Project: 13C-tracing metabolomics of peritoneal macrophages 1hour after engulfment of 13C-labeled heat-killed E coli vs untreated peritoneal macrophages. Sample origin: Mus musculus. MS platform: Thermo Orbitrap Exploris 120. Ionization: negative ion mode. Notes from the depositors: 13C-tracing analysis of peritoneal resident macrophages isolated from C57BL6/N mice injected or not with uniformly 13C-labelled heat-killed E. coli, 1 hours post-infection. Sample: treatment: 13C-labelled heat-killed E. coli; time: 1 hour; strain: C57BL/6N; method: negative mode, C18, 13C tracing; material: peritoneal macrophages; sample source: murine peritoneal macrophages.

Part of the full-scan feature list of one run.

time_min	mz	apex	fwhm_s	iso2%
1.93	455.229	2.8e5	11	-
1.93	359.244	2.5e5	7	-
1.93	150.002	2.5e5	2	-
1.93	295.086	2.2e5	9	-
1.93	518.350	2.0e5	1	-
1.93	455.193	1.8e5	5	-
1.93	444.196	1.5e5	2	-
1.93	531.318	1.4e5	4	-
1.93	601.323	9.6e5	2	-
1.93	337.184	4.4e5	2	-
1.93	637.360	2.4e5	1	-
1.94	169.087	7.3e5	7	-
1.94	339.182	3.4e5	5	-
1.94	557.288	3.1e5	2	-
1.94	179.108	1.9e5	3	-
1.94	237.150	1.9e5	3	-
1.94	469.208	1.9e5	8	-
1.94	160.038	1.8e5	7	-
1.94	171.066	1.6e5	7	-
1.94	356.180	1.3e5	1	-
1.94	421.227	8.8e5	2	-
1.94	197.118	7.6e5	2	-
1.94	211.036	5.1e5	2	-
1.94	81.296	2.7e5	2	-
1.94	505.347	1.4e5	1	-
1.94	269.212	1.3e5	2	-
1.95	255.160	9.1e5	4	-
1.95	323.190	8.4e5	2	-
1.95	425.110	7.4e5	2	-
1.95	651.376	5.7e5	1	-
1.95	540.331	5.5e5	2	-
1.95	407.187	4.8e5	2	-
1.95	443.229	4.0e5	14	-
1.95	461.239	3.3e5	13	-
1.95	427.234	2.8e5	15	-
1.95	431.265	1.7e5	5	-
1.95	543.281	1.6e5	10	-
1.95	609.214	1.6e5	1	-
1.95	111.045	1.4e5	2	-
1.95	441.253	9.4e5	2	-
1.95	277.145	9.2e5	2	-
1.95	454.353	4.2e5	2	-
1.95	559.303	3.1e5	1	-
1.95	188.072	2.8e5	2	-
1.95	177.092	2.7e5	4	-
1.95	789.612	1.5e5	6	-
1.95	405.249	1.3e5	5	-
1.95	134.047	1.3e5	2	-
1.96	543.445	6.9e5	2	-
1.96	375.257	4.2e5	3	-
1.96	452.346	3.4e5	1	-
1.96	307.155	2.7e5	3	-
1.96	519.354	2.6e5	2	-
1.96	152.035	2.3e5	2	-
1.96	309.170	2.0e5	5	-
1.96	483.224	1.2e5	2	-
1.96	485.278	4.7e5	2	-
1.96	345.228	4.6e5	3	-
1.96	165.056	4.2e5	2	-
1.96	573.329	3.5e5	2	-
1.96	409.236	3.0e5	2	-
1.96	311.187	3.0e5	5	-
1.96	295.153	2.6e5	3	-
1.96	529.303	2.3e5	7	-
1.96	281.140	1.7e5	4	-
1.96	506.289	1.5e5	6	-
1.96	477.234	1.2e5	2	-
1.96	168.095	3.4e5	2	-
1.96	373.223	3.1e5	19	-
1.96	193.062	2.2e5	2	-
1.96	517.266	2.1e5	20	-
1.96	517.302	1.6e5	12	-
1.96	515.323	1.1e5	2	-
1.97	415.234	7.7e5	7	-
1.97	275.187	2.8e5	2	-
1.97	439.125	2.7e5	1	-
1.97	411.241	2.5e5	4	-
1.97	367.231	2.2e5	1	-
1.97	357.265	2.2e5	2	-
1.97	381.192	1.9e5	9	-
1.97	531.281	1.8e5	9	-
1.97	308.198	1.4e5	2	-
1.97	257.176	9.3e5	4	-
1.97	877.371	7.4e5	2	-
1.97	231.160	2.0e5	2	-
1.97	557.297	2.0e5	7	-
1.98	269.176	6.7e5	6	-
1.98	284.223	4.2e5	2	-
1.98	270.208	3.9e5	2	-
1.98	872.694	2.5e5	14	-
1.98	313.202	3.8e5	4	-
1.98	485.239	2.7e5	15	-
1.98	236.105	2.6e5	2	-
1.98	381.247	2.3e5	1	-
1.98	267.160	2.3e5	5	-
1.98	221.155	2.2e5	1	-
1.98	360.175	2.0e5	2	-
1.98	363.166	1.9e5	2	-
1.98	421.263	1.4e5	3	-
1.98	255.087	1.4e5	2	-
1.98	545.297	1.3e5	4	-
1.99	747.566	9.8e5	13	-
1.99	457.245	4.3e5	12	-
1.99	793.580	3.8e5	16	-
1.99	291.160	3.5e5	2	-
1.99	208.062	3.3e5	2	-
1.99	469.244	2.7e5	8	-
1.99	183.103	2.4e5	6	-
1.99	469.818	2.3e5	1	-
1.99	330.201	1.6e5	3	-
1.99	401.218	7.1e5	11	-
1.99	353.216	5.0e5	3	-
1.99	387.239	4.3e5	6	-
1.99	911.461	4.0e5	2	-
1.99	871.691	3.4e5	17	-
1.99	470.821	3.1e5	1	-
1.99	820.599	2.7e5	16	-
1.99	166.051	2.4e5	2	-
1.99	469.317	2.2e5	1	-
1.99	765.548	1.7e5	4	-
1.99	71.014	1.5e5	4	-
1.99	566.346	1.5e5	2	-
1.99	273.207	1.2e5	2	-
2.00	321.211	7.8e5	1	-
2.00	425.258	7.1e5	2	-
2.00	903.463	4.5e5	2	-
2.00	391.197	3.7e5	2	-
2.00	297.047	3.6e5	2	-
2.00	463.316	3.3e5	1	-
2.00	963.408	2.6e5	2	-
2.00	462.815	2.5e5	1	-
2.00	511.255	1.1e5	2	-
2.00	345.192	8.5e5	7	-
2.00	405.213	7.1e5	2	-
2.00	748.569	4.6e5	12	-
2.00	351.221	4.2e5	1	-
2.00	464.320	4.1e5	1	-
2.00	387.287	4.0e5	2	-
2.00	459.260	3.7e5	13	-
2.00	425.218	1.9e5	10	-
2.00	511.304	1.4e5	1	-
2.01	329.197	7.2e5	6	-
2.01	469.283	6.4e5	2	-
2.01	763.587	6.1e5	15	-
2.01	571.313	3.7e5	2	-
2.01	217.181	3.7e5	2	-
2.01	357.123	3.2e5	9	-
2.01	513.308	2.9e5	5	-
2.01	383.208	2.8e5	13	-
2.01	355.213	2.6e5	12	-
2.01	461.311	2.6e5	2	-
2.01	402.221	2.2e5	5	-
2.01	483.260	2.0e5	8	-
2.01	830.592	2.0e5	15	-
2.01	557.461	1.9e5	7	-
2.01	84.621	1.8e5	12	-
2.01	295.155	1.7e5	2	-
2.01	608.320	1.7e5	2	-
2.01	500.278	1.6e5	2	-
2.01	444.142	1.5e5	3	-
2.01	323.186	1.5e5	2	-
2.01	489.278	7.3e5	2	-
2.01	211.127	4.0e5	11	-
2.01	215.051	2.5e5	2	-
2.01	499.255	2.2e5	14	-
2.01	331.213	2.1e5	7	-
2.01	439.234	1.9e5	6	-
2.01	431.265	1.9e5	14	-
2.01	314.242	1.8e5	2	-
2.01	531.318	1.7e5	4	-
2.01	557.335	1.6e5	1	-
2.01	73.029	1.5e5	5	-
2.01	301.202	4.6e5	3	-
2.01	395.247	3.4e5	1	-
2.01	375.239	3.3e5	2	-
2.01	515.286	2.4e5	14	-
2.01	405.268	2.0e5	12	-
2.01	857.675	1.3e5	4	-
2.02	237.150	2.9e5	3	-
2.02	261.985	1.3e5	4	-
2.02	385.223	3.9e5	11	-
2.02	804.576	3.7e5	15	-
2.02	361.223	2.8e5	3	-
2.02	327.254	2.8e5	3	-
2.02	155.108	2.8e5	7	-
2.02	397.260	2.1e5	8	-
2.02	439.273	2.0e5	2	-
2.03	449.312	2.4e5	4	-
2.03	778.560	2.1e5	17	-
2.03	299.177	1.6e5	1	-
2.03	365.234	1.5e5	3	-
2.03	483.298	1.3e5	1	-
2.03	473.403	7.5e5	3	-
2.03	299.186	7.1e5	2	-
2.03	281.176	4.2e5	2	-
2.03	437.267	3.8e5	2	-
2.03	946.011	3.5e5	5	-
2.03	443.265	2.6e5	11	-
2.03	87.045	1.7e5	1	-
2.04	224.028	9.5e5	2	-
